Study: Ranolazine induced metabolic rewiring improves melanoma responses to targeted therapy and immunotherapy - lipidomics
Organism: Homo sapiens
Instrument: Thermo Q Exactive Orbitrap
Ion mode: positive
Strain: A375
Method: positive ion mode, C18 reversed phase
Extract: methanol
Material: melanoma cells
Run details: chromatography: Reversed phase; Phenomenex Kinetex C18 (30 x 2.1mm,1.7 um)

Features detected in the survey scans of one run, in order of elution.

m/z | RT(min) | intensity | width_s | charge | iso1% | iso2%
463.3013 | 2.23 | 2.5e5 | 19 | 1 | 26 | -
403.2440 | 2.23 | 1.1e5 | 51 | - | - | -
419.2401 | 2.23 | 9.9e4 | 49 | - | - | -
485.2717 | 2.23 | 9.5e4 | 19 | - | - | -
283.1155 | 2.23 | 6.8e4 | 34 | - | - | -
295.1528 | 2.23 | 5.9e4 | 32 | - | - | -
281.1747 | 2.23 | 5.4e4 | 28 | - | - | -
337.1624 | 2.23 | 5.2e4 | 28 | - | - | -
285.1319 | 2.23 | 5.0e4 | 20 | - | - | -
407.2771 | 2.23 | 4.8e4 | 28 | - | - | -
213.1851 | 2.23 | 4.3e4 | 10 | - | - | -
407.3143 | 2.25 | 7.5e4 | 10 | - | - | -
403.2795 | 2.25 | 7.1e4 | 18 | - | - | -
593.3649 | 2.25 | 7.0e4 | 48 | - | - | -
501.2567 | 2.25 | 6.9e4 | 8 | - | - | -
186.1126 | 2.25 | 4.1e4 | 18 | - | - | -
466.2757 | 2.27 | 1.6e5 | 16 | - | - | -
581.5258 | 2.27 | 1.4e5 | 14 | - | - | -
1007.6575 | 2.27 | 1.3e5 | 8 | - | - | -
519.2932 | 2.27 | 7.0e4 | 41 | - | - | -
373.2334 | 2.27 | 6.9e4 | 43 | - | - | -
260.1494 | 2.27 | 6.1e4 | 32 | - | - | -
329.1960 | 2.27 | 4.7e4 | 29 | - | - | -
450.3577 | 2.30 | 1.9e5 | 5 | - | - | -
884.5414 | 2.30 | 1.4e5 | 9 | - | - | -
479.2971 | 2.30 | 1.3e5 | 52 | - | - | -
509.3076 | 2.30 | 9.7e4 | 46 | - | - | -
463.2655 | 2.30 | 8.8e4 | 46 | - | - | -
241.1435 | 2.30 | 8.0e4 | 48 | - | - | -
181.0861 | 2.30 | 8.0e4 | 44 | - | - | -
567.3490 | 2.30 | 7.5e4 | 49 | - | - | -
511.3230 | 2.30 | 6.8e4 | 42 | - | - | -
390.2130 | 2.30 | 6.4e4 | 14 | - | - | -
265.1436 | 2.30 | 6.2e4 | 94 | - | - | -
563.3188 | 2.30 | 6.1e4 | 44 | - | - | -
288.1807 | 2.30 | 5.2e4 | 20 | - | - | -
287.1483 | 2.30 | 4.9e4 | 18 | - | - | -
281.1373 | 2.30 | 4.8e4 | 10 | - | - | -
251.1279 | 2.32 | 1.8e5 | 11 | - | - | -
530.3835 | 2.32 | 1.1e5 | 9 | - | - | -
241.2164 | 2.32 | 9.7e4 | 152 | - | - | -
341.1960 | 2.32 | 8.9e4 | 59 | - | - | -
195.1019 | 2.32 | 7.6e4 | 56 | - | - | -
297.1696 | 2.32 | 6.9e4 | 42 | - | - | -
355.1739 | 2.32 | 6.8e4 | 35 | - | - | -
465.2818 | 2.32 | 6.7e4 | 37 | - | - | -
359.2180 | 2.32 | 6.6e4 | 39 | - | - | -
461.2501 | 2.32 | 6.0e4 | 32 | - | - | -
219.1382 | 2.32 | 5.9e4 | 47 | - | - | -
302.1965 | 2.32 | 5.7e4 | 49 | - | - | -
223.0968 | 2.32 | 5.7e4 | 121 | - | - | -
255.1957 | 2.32 | 5.2e4 | 130 | - | - | -
199.1332 | 2.32 | 5.1e4 | 104 | - | - | -
214.1440 | 2.32 | 5.1e4 | 69 | - | - | -
131.1182 | 2.32 | 4.6e4 | 68 | - | - | -
388.3423 | 2.34 | 2.9e5 | 5 | - | - | -
722.5334 | 2.34 | 2.5e5 | 10 | - | - | -
429.3693 | 2.34 | 2.3e5 | 5 | - | - | -
458.4204 | 2.34 | 1.5e5 | 5 | - | - | -
301.2375 | 2.34 | 1.5e5 | 5 | - | - | -
489.2813 | 2.34 | 1.1e5 | 53 | - | - | -
147.0653 | 2.34 | 9.9e4 | 5 | - | - | -
449.2864 | 2.34 | 8.5e4 | 47 | - | - | -
431.2755 | 2.34 | 8.5e4 | 51 | - | - | -
325.2009 | 2.34 | 7.6e4 | 48 | - | - | -
132.1417 | 2.34 | 7.5e4 | 15 | - | - | -
269.1748 | 2.34 | 7.3e4 | 73 | - | - | -
187.1444 | 2.34 | 6.8e4 | 134 | - | - | -
320.2073 | 2.34 | 5.9e4 | 28 | - | - | -
345.2024 | 2.34 | 5.6e4 | 19 | - | - | -
385.2211 | 2.34 | 5.4e4 | 30 | - | - | -
346.2230 | 2.34 | 5.2e4 | 15 | - | - | -
139.0949 | 2.34 | 5.2e4 | 109 | - | - | -
603.3490 | 2.34 | 4.4e4 | 6 | - | - | -
404.2642 | 2.34 | 4.4e4 | 14 | - | - | -
650.4764 | 2.36 | 2.5e5 | 4 | - | - | -
368.4256 | 2.36 | 1.7e5 | 13 | - | - | -
383.3306 | 2.36 | 1.3e5 | 30 | - | - | -
423.2704 | 2.36 | 1.2e5 | 53 | - | - | -
762.5660 | 2.36 | 1.0e5 | 8 | - | - | -
217.1063 | 2.36 | 8.7e4 | 20 | - | - | -
239.1491 | 2.36 | 6.7e4 | 128 | - | - | -
459.3065 | 2.36 | 6.6e4 | 56 | - | - | -
425.2153 | 2.36 | 6.3e4 | 32 | - | - | -
379.2443 | 2.36 | 5.9e4 | 17 | - | - | -
577.3696 | 2.36 | 5.6e4 | 28 | - | - | -
345.1521 | 2.36 | 5.4e4 | 8 | - | - | -
446.3113 | 2.36 | 5.1e4 | 17 | - | - | -
427.2308 | 2.36 | 5.0e4 | 13 | - | - | -
221.1538 | 2.36 | 5.0e4 | 15 | - | - | -
698.4997 | 2.38 | 2.8e5 | 8 | - | - | -
826.5449 | 2.38 | 2.1e5 | 5 | - | - | -
385.2951 | 2.38 | 1.9e5 | 9 | - | - | -
399.3475 | 2.38 | 1.0e5 | 23 | - | - | -
515.3334 | 2.38 | 7.0e4 | 41 | - | - | -
507.3288 | 2.38 | 4.9e4 | 14 | - | - | -
369.3366 | 2.40 | 2.7e5 | 5 | - | - | -
385.2744 | 2.40 | 2.3e5 | 11 | - | - | -
676.4911 | 2.40 | 2.1e5 | 8 | 1 | 43 | -
437.4357 | 2.40 | 1.8e5 | 14 | - | - | -
900.5607 | 2.40 | 1.6e5 | 6 | - | - | -
623.5037 | 2.40 | 1.2e5 | 9 | - | - | -
311.2584 | 2.40 | 8.4e4 | 11 | - | - | -
991.6611 | 2.40 | 7.5e4 | 9 | - | - | -
808.5127 | 2.42 | 2.6e5 | 8 | - | - | -
881.5158 | 2.42 | 1.7e5 | 4 | - | - | -
748.5485 | 2.42 | 1.7e5 | 24 | 1 | 49 | -
337.2736 | 2.42 | 7.6e4 | 23 | - | - | -
798.5613 | 2.42 | 6.5e4 | 9 | - | - | -
401.2646 | 2.42 | 5.2e4 | 23 | - | - | -
834.5281 | 2.44 | 2.5e5 | 5 | - | - | -
1384.8330 | 2.44 | 1.7e5 | 5 | 1 | 82 | -
563.5028 | 2.46 | 1.7e5 | 9 | - | - | -
669.4475 | 2.46 | 1.4e5 | 9 | - | - | -
523.4712 | 2.46 | 1.4e5 | 8 | - | - | -
774.5646 | 2.46 | 9.8e4 | 17 | 1 | 56 | -
883.5320 | 2.46 | 9.7e4 | 6 | - | - | -
139.1230 | 2.46 | 7.2e4 | 44 | - | - | -
736.5116 | 2.49 | 2.6e5 | 10 | - | - | -
664.4915 | 2.49 | 2.5e5 | 5 | - | - | -
774.5283 | 2.49 | 2.5e5 | 5 | - | - | -
552.5069 | 2.49 | 1.8e5 | 10 | - | - | -
861.5469 | 2.49 | 1.5e5 | 8 | 1 | 52 | -
734.5328 | 2.49 | 9.0e4 | 9 | - | - | -
147.1574 | 2.49 | 7.5e4 | 76 | - | - | -
477.3698 | 2.49 | 5.5e4 | 10 | - | - | -
784.5115 | 2.51 | 2.8e5 | 6 | - | - | -
750.5662 | 2.51 | 2.7e5 | 15 | 1 | 44 | -
690.5066 | 2.51 | 2.0e5 | 8 | - | - | -
824.5430 | 2.51 | 1.4e5 | 5 | - | - | -
623.5721 | 2.51 | 9.1e4 | 18 | - | - | -
702.5083 | 2.53 | 2.6e5 | 9 | - | - | -
777.5835 | 2.55 | 2.5e5 | 12 | - | - | -
663.3663 | 2.55 | 2.4e5 | 6 | - | - | -
647.3920 | 2.55 | 2.1e5 | 6 | - | - | -
413.3261 | 2.55 | 1.5e5 | 8 | - | - | -
858.5245 | 2.55 | 1.2e5 | 5 | - | - | -
517.3138 | 2.55 | 1.1e5 | 48 | - | - | -
533.3443 | 2.55 | 9.7e4 | 49 | - | - | -
565.3337 | 2.55 | 8.6e4 | 48 | - | - | -
392.2280 | 2.55 | 8.2e4 | 54 | - | - | -
515.2985 | 2.55 | 7.1e4 | 22 | - | - | -
850.5579 | 2.55 | 5.9e4 | 9 | - | - | -
178.1228 | 2.55 | 5.6e4 | 86 | - | - | -
913.5790 | 2.57 | 2.6e5 | 6 | 1 | 63 | -
821.6368 | 2.57 | 1.9e5 | 4 | 1 | 59 | -
868.5895 | 2.57 | 1.7e5 | 8 | - | - | -
726.5042 | 2.57 | 1.5e5 | 8 | - | - | -
615.5358 | 2.57 | 1.4e5 | 6 | - | - | -
549.3388 | 2.57 | 1.0e5 | 51 | - | - | -
535.3237 | 2.57 | 9.5e4 | 52 | - | - | -
433.3311 | 2.57 | 9.0e4 | 10 | - | - | -
445.2550 | 2.57 | 8.6e4 | 51 | - | - | -
415.2441 | 2.57 | 8.6e4 | 51 | - | - | -
443.2760 | 2.57 | 7.8e4 | 48 | - | - | -
477.3179 | 2.57 | 7.8e4 | 49 | - | - | -
717.5267 | 2.57 | 7.2e4 | 6 | - | - | -
487.3020 | 2.57 | 7.0e4 | 52 | - | - | -
591.3504 | 2.57 | 6.5e4 | 49 | - | - | -
605.3656 | 2.57 | 6.1e4 | 48 | - | - | -
545.3080 | 2.57 | 6.1e4 | 47 | - | - | -
561.3395 | 2.57 | 5.8e4 | 47 | - | - | -
457.2918 | 2.57 | 5.5e4 | 11 | - | - | -
487.2656 | 2.57 | 5.3e4 | 18 | - | - | -
225.1125 | 2.57 | 5.3e4 | 10 | - | - | -
1283.8304 | 2.59 | 9.5e4 | 5 | - | - | -
132.1426 | 2.59 | 8.0e4 | 24 | - | - | -
641.5513 | 2.59 | 7.8e4 | 10 | - | - | -
429.2600 | 2.59 | 6.8e4 | 29 | - | - | -
559.3606 | 2.59 | 5.8e4 | 23 | - | - | -
517.3489 | 2.59 | 5.4e4 | 20 | - | - | -
573.3393 | 2.59 | 5.1e4 | 15 | - | - | -
219.1745 | 2.61 | 1.6e5 | 5 | - | - | -
617.5497 | 2.61 | 1.4e5 | 6 | - | - | -
479.4825 | 2.61 | 1.2e5 | 16 | - | - | -
537.5364 | 2.61 | 1.1e5 | 8 | - | - | -
662.5106 | 2.61 | 1.1e5 | 11 | - | - | -
496.5091 | 2.61 | 6.6e4 | 9 | - | - | -
505.4002 | 2.63 | 2.6e5 | 9 | - | - | -
461.2864 | 2.63 | 1.3e5 | 55 | - | - | -
547.3237 | 2.63 | 9.4e4 | 48 | - | - | -
405.2594 | 2.63 | 8.7e4 | 42 | - | - | -
217.1071 | 2.63 | 8.4e4 | 27 | - | - | -
575.3554 | 2.63 | 7.2e4 | 52 | - | - | -
707.4561 | 2.66 | 1.5e5 | 9 | - | - | -
688.4924 | 2.66 | 1.4e5 | 9 | 1 | 57 | -
688.5252 | 2.66 | 1.1e5 | 8 | - | - | -
915.5936 | 2.66 | 1.1e5 | 9 | - | - | -
665.6199 | 2.66 | 1.1e5 | 9 | - | - | -
519.3277 | 2.66 | 1.1e5 | 53 | - | - | -
427.3779 | 2.66 | 9.5e4 | 10 | - | - | -
501.3179 | 2.66 | 8.7e4 | 49 | - | - | -
445.2911 | 2.66 | 7.9e4 | 49 | - | - | -
529.3139 | 2.66 | 6.2e4 | 51 | - | - | -
207.1381 | 2.66 | 5.0e4 | 15 | - | - | -
891.5906 | 2.68 | 1.9e5 | 9 | 1 | 67 | -
861.6675 | 2.68 | 1.5e5 | 16 | - | - | -
643.5650 | 2.68 | 1.3e5 | 6 | - | - | -
873.6681 | 2.68 | 1.1e5 | 5 | - | - | -
1483.9350 | 2.70 | 2.7e5 | 5 | 1 | 85 | -
835.6522 | 2.70 | 2.6e5 | 9 | 1 | 50 | -
714.5060 | 2.70 | 2.3e5 | 9 | - | - | -
678.5422 | 2.70 | 2.2e5 | 5 | - | - | -
848.6564 | 2.70 | 8.1e4 | 9 | - | - | -
1462.0778 | 2.72 | 2.8e5 | 5 | 1 | 68 | -
856.5828 | 2.72 | 2.7e5 | 10 | 1 | 57 | -
828.5488 | 2.72 | 2.3e5 | 10 | - | - | -
711.4932 | 2.72 | 2.1e5 | 4 | - | - | -
183.1360 | 2.72 | 2.0e5 | 6 | - | - | -
679.4492 | 2.72 | 2.0e5 | 6 | - | - | -
828.6208 | 2.72 | 1.9e5 | 5 | - | - | -
1436.0581 | 2.72 | 1.5e5 | 6 | 1 | 107 | -
923.6850 | 2.72 | 1.3e5 | 8 | - | - | -
937.6993 | 2.72 | 1.3e5 | 5 | - | - | -
1486.0814 | 2.72 | 8.6e4 | 6 | - | - | -
934.6339 | 2.72 | 8.4e4 | 9 | - | - | -
185.1174 | 2.72 | 7.6e4 | 97 | - | - | -
343.2959 | 2.72 | 7.5e4 | 56 | - | - | -
253.1800 | 2.72 | 7.0e4 | 59 | - | - | -
899.6829 | 2.74 | 2.9e5 | 6 | - | - | -
1452.1010 | 2.74 | 2.7e5 | 10 | 1 | 99 | -
369.3512 | 2.74 | 2.0e5 | 5 | - | - | -
649.4006 | 2.74 | 1.9e5 | 9 | - | - | -
189.6397 | 2.74 | 1.6e5 | 5 | - | - | -
175.1119 | 2.74 | 7.2e4 | 57 | - | - | -
682.5606 | 2.76 | 2.8e5 | 6 | - | - | -
752.5209 | 2.76 | 1.9e5 | 20 | 1 | 56 | -
1251.8307 | 2.76 | 1.8e5 | 5 | - | - | -
913.7002 | 2.76 | 1.7e5 | 6 | - | - | -
633.5806 | 2.76 | 1.4e5 | 6 | - | - | -
862.6709 | 2.76 | 1.1e5 | 8 | - | - | -
274.1649 | 2.76 | 7.0e4 | 59 | - | - | -
269.1382 | 2.76 | 6.6e4 | 11 | - | - | -
915.7145 | 2.78 | 2.9e5 | 4 | - | - | -
925.6987 | 2.78 | 2.6e5 | 5 | - | - | -
844.6053 | 2.78 | 2.6e5 | 5 | 1 | 45 | -
858.5989 | 2.78 | 2.2e5 | 6 | - | - | -
726.5875 | 2.78 | 1.5e5 | 6 | - | - | -
939.7139 | 2.78 | 1.5e5 | 5 | - | - | -
887.6844 | 2.78 | 7.7e4 | 9 | - | - | -
816.5870 | 2.80 | 2.7e5 | 9 | 1 | 71 | -
865.6942 | 2.80 | 2.5e5 | 9 | - | - | -
1485.9482 | 2.80 | 2.5e5 | 7 | 1 | 112 | -
835.6869 | 2.80 | 2.4e5 | 6 | - | - | -
575.5032 | 2.80 | 2.2e5 | 5 | - | - | -
854.6347 | 2.80 | 1.6e5 | 5 | - | - | -
927.7126 | 2.80 | 1.2e5 | 6 | - | - | -
518.4932 | 2.80 | 1.0e5 | 9 | - | - | -
850.6346 | 2.82 | 2.8e5 | 14 | 1 | 64 | -
736.5270 | 2.82 | 2.0e5 | 6 | - | - | -
601.5180 | 2.82 | 1.5e5 | 7 | - | - | -
698.5113 | 2.82 | 1.2e5 | 10 | - | - | -
1482.0759 | 2.84 | 2.1e5 | 7 | 1 | 130 | -
190.3945 | 2.84 | 1.8e5 | 9 | - | - | -
737.5299 | 2.84 | 1.6e5 | 7 | - | - | -
220.6737 | 2.84 | 1.2e5 | 9 | - | - | -
524.5036 | 2.84 | 8.5e4 | 6 | - | - | -
783.6361 | 2.86 | 2.1e5 | 5 | - | - | -
852.6540 | 2.86 | 2.0e5 | 14 | - | - | -
583.5089 | 2.86 | 1.6e5 | 6 | - | - | -
1476.0949 | 2.89 | 2.7e5 | 16 | 1 | 78 | -
651.5332 | 2.89 | 2.5e5 | 9 | - | - | -
196.6475 | 2.89 | 2.5e5 | 9 | - | - | -
824.5559 | 2.89 | 1.9e5 | 10 | - | - | -
807.6398 | 2.89 | 1.5e5 | 16 | - | - | -
872.6376 | 2.89 | 9.6e4 | 5 | - | - | -
239.1279 | 2.89 | 8.8e4 | 67 | - | - | -
353.3413 | 2.89 | 7.7e4 | 9 | - | - | -
213.1119 | 2.89 | 6.4e4 | 6 | - | - | -
861.7029 | 2.91 | 1.2e5 | 14 | - | - | -
1481.1640 | 2.93 | 2.6e5 | 7 | - | - | -
1488.1130 | 2.93 | 2.4e5 | 11 | - | - | -
863.7176 | 2.93 | 2.3e5 | 7 | - | - | -
591.5346 | 2.93 | 2.3e5 | 5 | - | - | -
893.7239 | 2.93 | 2.2e5 | 10 | - | - | -
653.5504 | 2.93 | 1.7e5 | 9 | - | - | -
816.5524 | 2.93 | 1.5e5 | 9 | - | - | -
880.7152 | 2.93 | 8.7e4 | 7 | - | - | -
1470.0813 | 2.95 | 2.3e5 | 11 | 1 | 79 | -
561.5242 | 2.95 | 2.3e5 | 7 | - | - | -
799.5436 | 2.95 | 2.2e5 | 12 | 1 | 60 | -
184.0696 | 2.95 | 1.1e5 | 20 | - | - | -
255.1591 | 2.95 | 9.8e4 | 68 | - | - | -
854.6688 | 2.97 | 1.9e5 | 10 | - | - | -
552.5347 | 2.97 | 1.8e5 | 5 | - | - | -
896.6774 | 2.97 | 1.6e5 | 10 | - | - | -
826.5720 | 2.97 | 1.6e5 | 7 | - | - | -
629.5482 | 2.97 | 1.5e5 | 16 | - | - | -
541.5389 | 2.97 | 1.4e5 | 7 | - | - | -
827.6389 | 2.99 | 2.0e5 | 20 | - | - | -
534.5243 | 2.99 | 1.5e5 | 7 | - | - | -
1109.7726 | 2.99 | 1.4e5 | 6 | - | - | -
784.6170 | 2.99 | 1.3e5 | 7 | - | - | -
890.6650 | 3.01 | 2.2e5 | 9 | - | - | -
1448.1033 | 3.01 | 1.6e5 | 5 | - | - | -
532.4400 | 3.01 | 1.4e5 | 6 | - | - | -
523.4717 | 3.03 | 2.5e5 | 9 | - | - | -
151.1118 | 3.03 | 7.2e4 | 9 | - | - | -
736.5427 | 3.05 | 2.3e5 | 9 | - | - | -
550.6291 | 3.05 | 2.0e5 | 8 | - | - | -
1476.1345 | 3.05 | 1.4e5 | 8 | - | - | -
874.6976 | 3.07 | 2.4e5 | 9 | - | - | -
598.5413 | 3.07 | 2.0e5 | 8 | - | - | -
684.2038 | 3.07 | 1.6e5 | 8 | - | - | -
568.5664 | 3.07 | 1.6e5 | 5 | - | - | -
282.2791 | 3.07 | 1.1e5 | 19 | - | - | -
491.2972 | 3.07 | 8.2e4 | 16 | - | - | -
737.5023 | 3.07 | 8.0e4 | 6 | - | - | -
636.5569 | 3.09 | 1.7e5 | 8 | 1 | 54 | -
475.3015 | 3.09 | 8.6e4 | 10 | - | - | -
825.6191 | 3.11 | 2.2e5 | 8 | - | - | -
285.2424 | 3.11 | 1.9e5 | 16 | - | - | -
624.2369 | 3.11 | 1.3e5 | 10 | - | - | -
461.2868 | 3.11 | 1.1e5 | 19 | - | - | -
622.6506 | 3.11 | 9.2e4 | 6 | - | - | -
824.6970 | 3.13 | 2.8e5 | 5 | - | - | -
856.6791 | 3.13 | 2.7e5 | 4 | - | - | -
850.6310 | 3.13 | 2.6e5 | 5 | - | - | -
826.6681 | 3.13 | 2.5e5 | 9 | - | - | -
617.5124 | 3.13 | 2.3e5 | 4 | - | - | -
311.2581 | 3.13 | 1.6e5 | 18 | - | - | -
876.6841 | 3.16 | 2.9e5 | 4 | - | - | -
837.6815 | 3.16 | 2.8e5 | 4 | - | - | -
784.6234 | 3.16 | 2.6e5 | 5 | - | - | -
808.6211 | 3.16 | 2.6e5 | 9 | - | - | -
704.6666 | 3.16 | 2.3e5 | 4 | - | - | -
565.5197 | 3.16 | 1.9e5 | 6 | - | - | -
832.6210 | 3.16 | 1.6e5 | 6 | - | - | -
327.2896 | 3.16 | 9.5e4 | 8 | - | - | -
299.2585 | 3.16 | 8.9e4 | 31 | - | - | -
608.5983 | 3.18 | 2.7e5 | 5 | - | - | -
828.6869 | 3.18 | 2.6e5 | 14 | 1 | 48 | -
878.7004 | 3.18 | 2.6e5 | 9 | 1 | 62 | -
547.4729 | 3.18 | 2.5e5 | 8 | - | - | -
804.6400 | 3.18 | 2.2e5 | 5 | - | - | -
918.6946 | 3.18 | 2.0e5 | 9 | 1 | 60 | -
590.5878 | 3.18 | 1.9e5 | 5 | - | - | -
337.2739 | 3.18 | 7.3e4 | 13 | - | - | -
822.6742 | 3.20 | 2.8e5 | 5 | - | - | -
664.5875 | 3.20 | 2.8e5 | 5 | - | - | -
920.7097 | 3.20 | 2.7e5 | 5 | - | - | -
681.6024 | 3.20 | 2.6e5 | 4 | - | - | -
1392.9896 | 3.20 | 1.9e5 | 6 | - | - | -
1425.9773 | 3.20 | 1.7e5 | 6 | 1 | 92 | -
698.2557 | 3.20 | 1.1e5 | 8 | - | - | -
1401.9806 | 3.22 | 2.7e5 | 5 | 1 | 89 | 62
670.6107 | 3.22 | 2.6e5 | 5 | - | - | -
549.4887 | 3.22 | 2.4e5 | 10 | 1 | 45 | -
884.7105 | 3.22 | 1.5e5 | 5 | - | - | -
1454.0099 | 3.24 | 2.1e5 | 8 | 1 | 73 | 90
843.7329 | 3.24 | 1.6e5 | 6 | - | - | -
805.6866 | 3.24 | 1.5e5 | 5 | - | - | -
848.6988 | 3.24 | 1.2e5 | 6 | - | - | -
262.2530 | 3.24 | 9.2e4 | 9 | - | - | -
840.7291 | 3.26 | 2.7e5 | 5 | - | - | -
662.6449 | 3.26 | 2.6e5 | 5 | - | - | -
589.5196 | 3.26 | 1.9e5 | 6 | - | - | -
694.6826 | 3.26 | 1.5e5 | 5 | - | - | -
1451.9925 | 3.26 | 1.1e5 | 8 | - | - | -
614.6239 | 3.28 | 1.6e5 | 9 | - | - | -
922.7255 | 3.28 | 1.4e5 | 8 | - | - | -
1435.0377 | 3.28 | 1.3e5 | 8 | - | - | -
1461.0511 | 3.28 | 1.3e5 | 6 | - | - | -
706.7459 | 3.28 | 9.1e4 | 5 | - | - | -
676.6611 | 3.30 | 2.5e5 | 4 | - | - | -
1406.0090 | 3.30 | 2.4e5 | 6 | 1 | 89 | -
1425.0456 | 3.30 | 2.1e5 | 4 | - | - | -
694.6356 | 3.30 | 1.6e5 | 4 | - | - | -
591.5350 | 3.30 | 1.4e5 | 13 | - | - | -
664.6607 | 3.33 | 2.6e5 | 5 | - | - | -
699.5963 | 3.33 | 1.7e5 | 5 | - | - | -
832.7134 | 3.33 | 1.2e5 | 9 | - | - | -
269.2268 | 3.35 | 2.6e5 | 5 | - | - | -
967.8219 | 3.35 | 1.7e5 | 4 | - | - | -
926.7576 | 3.35 | 1.0e5 | 5 | - | - | -
219.0909 | 3.35 | 5.0e4 | 10 | - | - | -
678.6768 | 3.37 | 1.8e5 | 5 | - | - | -
722.6666 | 3.37 | 1.7e5 | 5 | - | - | -
660.6655 | 3.37 | 9.5e4 | 5 | - | - | -
866.7808 | 3.39 | 5.1e4 | 5 | - | - | -
269.2116 | 3.41 | 4.3e4 | 11 | - | - | -
425.3995 | 3.44 | 9.8e4 | 10 | - | - | -
399.1784 | 3.44 | 5.7e4 | 11 | - | - | -
271.1908 | 3.44 | 5.0e4 | 11 | - | - | -
239.2010 | 3.44 | 3.6e4 | 7 | - | - | -
353.2686 | 3.44 | 3.5e4 | 7 | - | - | -
420.2237 | 3.46 | 4.4e4 | 8 | - | - | -
154.0866 | 3.46 | 3.6e4 | 5 | - | - | -
726.6968 | 3.48 | 2.3e5 | 7 | - | - | -
197.0813 | 3.48 | 1.5e5 | 7 | - | - | -
281.2481 | 3.48 | 5.4e4 | 13 | - | - | -
369.1915 | 3.48 | 4.2e4 | 8 | - | - | -
237.1126 | 3.48 | 4.2e4 | 9 | - | - | -
430.3172 | 3.48 | 3.5e4 | 7 | - | - | -
818.7244 | 3.50 | 2.5e5 | 5 | 1 | 55 | -
780.7086 | 3.50 | 1.4e5 | 5 | - | - | -
868.7397 | 3.50 | 1.3e5 | 6 | - | - | -
768.7073 | 3.52 | 2.7e5 | 8 | 1 | 52 | -
844.7395 | 3.52 | 2.7e5 | 6 | 1 | 51 | -
894.7553 | 3.52 | 2.2e5 | 6 | - | - | -
